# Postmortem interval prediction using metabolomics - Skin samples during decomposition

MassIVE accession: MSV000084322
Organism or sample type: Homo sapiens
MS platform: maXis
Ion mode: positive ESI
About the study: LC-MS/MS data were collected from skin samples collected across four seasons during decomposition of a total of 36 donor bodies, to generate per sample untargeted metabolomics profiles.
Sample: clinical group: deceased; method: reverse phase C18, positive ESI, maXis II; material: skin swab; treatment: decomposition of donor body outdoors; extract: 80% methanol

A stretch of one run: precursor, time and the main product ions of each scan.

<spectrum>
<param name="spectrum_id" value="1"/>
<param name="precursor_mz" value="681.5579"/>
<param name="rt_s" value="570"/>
<masses>681.5598 679.5399 678.5626 450.2304 366.1311 366.0768 365.1374 359.0292 339.1102 338.1006 337.1034 335.2377 239.1431 97.0922</masses>
<heights>1000 255 73 52 177 41 752 43 53 88 265 49 41 41</heights>
</spectrum>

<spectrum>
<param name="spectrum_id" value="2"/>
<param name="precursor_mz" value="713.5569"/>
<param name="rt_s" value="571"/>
<masses>713.5500 711.5652 710.5513 621.4426 505.3403 349.2618 291.2081 233.1660 175.1335 175.1119 166.1222 118.1046 117.0832 101.0977</masses>
<heights>1000 44 43 31 33 32 59 50 86 34 30 33 29 30</heights>
</spectrum>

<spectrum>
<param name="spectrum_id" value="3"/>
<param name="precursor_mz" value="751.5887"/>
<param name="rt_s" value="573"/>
<masses>748.6518 397.2959 378.2094 352.0340 321.1891 309.2776 284.2629 283.2740 283.2499 262.2528 227.1956 221.2246 190.1165 137.1351</masses>
<heights>333 339 382 311 328 350 547 831 344 689 1000 339 328 426</heights>
</spectrum>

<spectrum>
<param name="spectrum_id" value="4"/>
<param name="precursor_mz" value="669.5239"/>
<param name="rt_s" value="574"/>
<masses>669.5288 667.5615 666.5522 622.2532 423.3528 414.3700 366.1319 365.1274 365.0471 326.2012 325.1964 312.0962 295.1944 153.0942</masses>
<heights>1000 26 25 17 18 17 40 51 18 22 42 18 28 17</heights>
</spectrum>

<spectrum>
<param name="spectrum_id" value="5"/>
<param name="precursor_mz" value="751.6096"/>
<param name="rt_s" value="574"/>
<masses>751.6023 749.5931 563.3534 486.2103 469.3666 454.3448 350.2502 312.6712 311.1831 309.2395 290.1438 285.2682 284.2753 227.1923</masses>
<heights>1000 43 29 23 38 30 23 30 23 23 24 26 43 83</heights>
</spectrum>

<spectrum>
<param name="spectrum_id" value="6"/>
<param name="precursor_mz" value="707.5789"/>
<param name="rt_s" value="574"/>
<masses>707.5746 704.6429 636.4464 399.2021 366.1452 366.1199 365.1252 349.2549 305.1340 277.2244 233.1765 228.2146 227.1586 117.0949</masses>
<heights>1000 72 80 71 156 136 373 80 68 76 135 73 76 109</heights>
</spectrum>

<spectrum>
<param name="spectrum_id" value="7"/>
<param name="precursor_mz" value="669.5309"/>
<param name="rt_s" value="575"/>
<masses>669.5300 667.5304 666.5742 471.3534 387.2349 366.1258 365.1055 362.2624 325.1983 299.0674 279.0845 277.1770 261.2447 104.0676</masses>
<heights>1000 44 39 19 19 35 19 27 40 23 19 29 19 23</heights>
</spectrum>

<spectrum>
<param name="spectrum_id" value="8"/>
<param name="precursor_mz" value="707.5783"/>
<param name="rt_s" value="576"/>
<masses>707.5784 705.5023 465.3029 403.2130 366.1378 365.1309 285.2719 284.2726 284.2320 283.2618 227.1991 117.0924 115.0606 99.0537</masses>
<heights>1000 68 82 72 153 533 109 99 69 180 129 80 67 68</heights>
</spectrum>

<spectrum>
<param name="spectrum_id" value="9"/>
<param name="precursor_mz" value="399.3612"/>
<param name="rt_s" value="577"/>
<masses>397.3387 382.2828 315.2992 286.2570 273.2420 193.1923 191.1737 186.1342 177.1232 163.1547 159.1208 119.0889 97.0694 97.0565</masses>
<heights>492 444 389 460 492 421 476 389 571 587 524 452 1000 674</heights>
</spectrum>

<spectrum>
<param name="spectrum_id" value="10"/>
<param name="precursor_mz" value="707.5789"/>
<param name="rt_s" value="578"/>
<masses>707.5769 705.5186 671.6005 658.5225 413.3796 389.2478 366.1285 365.1328 324.2710 309.2759 227.2061 217.1570 215.1598 93.0667</masses>
<heights>1000 68 52 48 50 46 51 326 57 60 80 51 64 47</heights>
</spectrum>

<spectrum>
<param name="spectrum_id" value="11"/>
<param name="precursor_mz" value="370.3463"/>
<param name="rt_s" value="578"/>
<masses>370.3462 368.3470 287.2780 245.2220 217.1858 215.1776 193.1284 162.1373 160.1218 159.1176 149.1188 121.1055 107.0881 97.0965</masses>
<heights>590 480 420 550 460 1000 460 570 730 460 500 730 460 630</heights>
</spectrum>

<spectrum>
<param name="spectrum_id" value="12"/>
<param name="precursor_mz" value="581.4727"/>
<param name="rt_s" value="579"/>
<masses>581.4657 563.5271 562.5112 562.4750 544.5186 544.4747 529.3809 301.1751 267.0936 263.2530 262.2519 262.2029 253.1753 251.2644</masses>
<heights>1000 155 232 147 50 58 53 58 56 107 401 61 70 59</heights>
</spectrum>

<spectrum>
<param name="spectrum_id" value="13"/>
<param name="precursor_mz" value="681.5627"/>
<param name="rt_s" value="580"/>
<masses>681.5571 679.5495 664.4858 625.3145 399.2154 367.1228 366.1192 365.1395 339.0962 338.1081 337.0948 309.2812 284.2731 189.1626</masses>
<heights>1000 17 17 17 20 33 77 331 23 19 217 50 19 21</heights>
</spectrum>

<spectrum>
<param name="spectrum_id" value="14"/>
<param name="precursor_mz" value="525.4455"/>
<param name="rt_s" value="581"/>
<masses>525.4393 523.4382 510.4292 509.4348 482.3816 432.1382 391.2501 366.3304</masses>
<heights>1000 147 73 36 55 62 62 41</heights>
</spectrum>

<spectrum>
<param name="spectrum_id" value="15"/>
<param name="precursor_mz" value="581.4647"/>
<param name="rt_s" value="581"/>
<masses>579.4556 563.5304 563.4810 562.5070 416.3322 411.3210 411.2517 337.0661 280.2594 279.2383 263.2544 262.2544 235.1640 198.1748</masses>
<heights>568 462 462 1000 341 432 401 417 492 454 545 780 348 341</heights>
</spectrum>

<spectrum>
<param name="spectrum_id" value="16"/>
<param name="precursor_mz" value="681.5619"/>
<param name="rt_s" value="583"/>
<masses>681.5608 679.5736 679.5099 678.5159 399.1883 366.1348 365.1349 338.1020 337.1041 309.2847 280.2259 240.2083 232.1401 222.1845</masses>
<heights>1000 77 50 32 27 146 447 66 235 69 31 32 24 28</heights>
</spectrum>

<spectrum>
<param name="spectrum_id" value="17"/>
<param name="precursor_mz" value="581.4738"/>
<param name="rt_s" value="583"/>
<masses>581.4718 579.4870 563.5242 562.5120 562.4447 545.5126 532.5052 470.4321 301.1517 263.2583 262.2499 250.2528 121.0837 92.0518</masses>
<heights>1000 40 96 106 44 56 44 38 32 60 160 37 32 39</heights>
</spectrum>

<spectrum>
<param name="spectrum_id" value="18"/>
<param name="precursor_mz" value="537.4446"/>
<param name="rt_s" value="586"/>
<masses>537.4505 535.4325 522.4919 449.3355 444.8191 381.8255 343.8058 337.1019 301.2001 227.0863 224.2013 222.1441 174.1185 97.0483</masses>
<heights>1000 202 104 85 87 128 87 79 87 145 89 106 94 106</heights>
</spectrum>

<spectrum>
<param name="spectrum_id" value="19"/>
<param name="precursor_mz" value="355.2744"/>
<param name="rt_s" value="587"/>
<masses>353.2111 310.2978 144.1427 126.0978</masses>
<heights>886 443 1000 600</heights>
</spectrum>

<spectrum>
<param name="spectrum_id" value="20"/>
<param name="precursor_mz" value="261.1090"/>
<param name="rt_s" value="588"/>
<masses>192.0336</masses>
<heights>1000</heights>
</spectrum>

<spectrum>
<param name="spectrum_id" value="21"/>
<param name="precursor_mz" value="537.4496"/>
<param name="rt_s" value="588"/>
<masses>537.4426 535.4853 508.7138 490.8008 489.8199 421.3817 409.7890 378.9572 338.1035 336.7992 313.2617 302.2126 199.1563 123.1139</masses>
<heights>1000 59 54 107 175 41 62 73 77 77 91 86 91 102</heights>
</spectrum>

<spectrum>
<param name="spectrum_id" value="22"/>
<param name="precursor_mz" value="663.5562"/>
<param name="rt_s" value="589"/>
<masses>663.5532 661.5377 661.4720 617.4994 495.2381 443.3971 389.1605 383.1092 369.3442 327.1691 284.2656 283.2571 248.1593 151.9125</masses>
<heights>1000 88 65 71 50 58 76 65 76 71 58 71 52 64</heights>
</spectrum>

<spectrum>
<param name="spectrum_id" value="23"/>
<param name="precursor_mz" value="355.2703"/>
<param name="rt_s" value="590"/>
<masses>183.0006 171.9480 91.9948</masses>
<heights>1000 567 209</heights>
</spectrum>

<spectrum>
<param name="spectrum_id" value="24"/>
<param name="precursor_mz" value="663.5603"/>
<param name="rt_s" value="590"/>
<masses>663.5551 661.5510 495.3245 468.3412 376.2245 365.1001 288.2639 284.2712 283.2621 255.1773 233.0759 200.1607 161.1305 105.0637</masses>
<heights>1000 68 51 49 57 48 55 61 64 54 60 52 54 51</heights>
</spectrum>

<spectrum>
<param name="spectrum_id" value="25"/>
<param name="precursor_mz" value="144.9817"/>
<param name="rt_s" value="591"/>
<masses>144.9807 121.9651 121.9281</masses>
<heights>1000 349 153</heights>
</spectrum>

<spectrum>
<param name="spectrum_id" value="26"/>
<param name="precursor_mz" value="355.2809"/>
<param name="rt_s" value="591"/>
<masses>355.2789 353.2618 310.3072 275.2618 217.0877 212.2003 165.0898</masses>
<heights>1000 82 44 89 71 78 135</heights>
</spectrum>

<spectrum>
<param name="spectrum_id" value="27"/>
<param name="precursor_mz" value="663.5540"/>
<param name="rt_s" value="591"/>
<masses>663.5503 661.5270 660.6127 383.1136 365.1303 365.0983 337.3071 337.0557 321.1679 283.2694 283.1881 253.1884 249.1451 237.2114</masses>
<heights>1000 111 42 49 84 38 42 41 40 38 36 38 56 38</heights>
</spectrum>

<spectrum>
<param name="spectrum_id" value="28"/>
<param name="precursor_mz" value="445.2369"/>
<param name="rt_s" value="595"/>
<masses>443.3461 443.3218 443.2213 426.1349 403.7915 333.0995 316.1121 315.1105 308.9464 305.1335 245.1072 243.9336 226.9595 175.9608</masses>
<heights>1000 534 454 500 489 591 704 386 511 307 227 545 784 159</heights>
</spectrum>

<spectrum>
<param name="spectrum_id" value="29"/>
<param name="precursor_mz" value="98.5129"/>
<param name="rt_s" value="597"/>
<masses>97.0116 96.0098 90.9427 88.0034 87.0012 78.1088 74.9397</masses>
<heights>403 520 286 506 1000 123 578</heights>
</spectrum>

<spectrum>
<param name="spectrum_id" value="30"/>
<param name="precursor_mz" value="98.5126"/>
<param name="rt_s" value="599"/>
<masses>97.0077 90.9503 90.9389 90.8684 88.0091 87.0064 86.0104 74.9352</masses>
<heights>278 189 354 109 264 1000 382 127</heights>
</spectrum>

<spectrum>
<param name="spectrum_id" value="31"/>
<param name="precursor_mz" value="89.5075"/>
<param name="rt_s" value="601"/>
<masses>88.0029 87.0031 86.0029 81.9434 77.9867</masses>
<heights>64 1000 65 32 45</heights>
</spectrum>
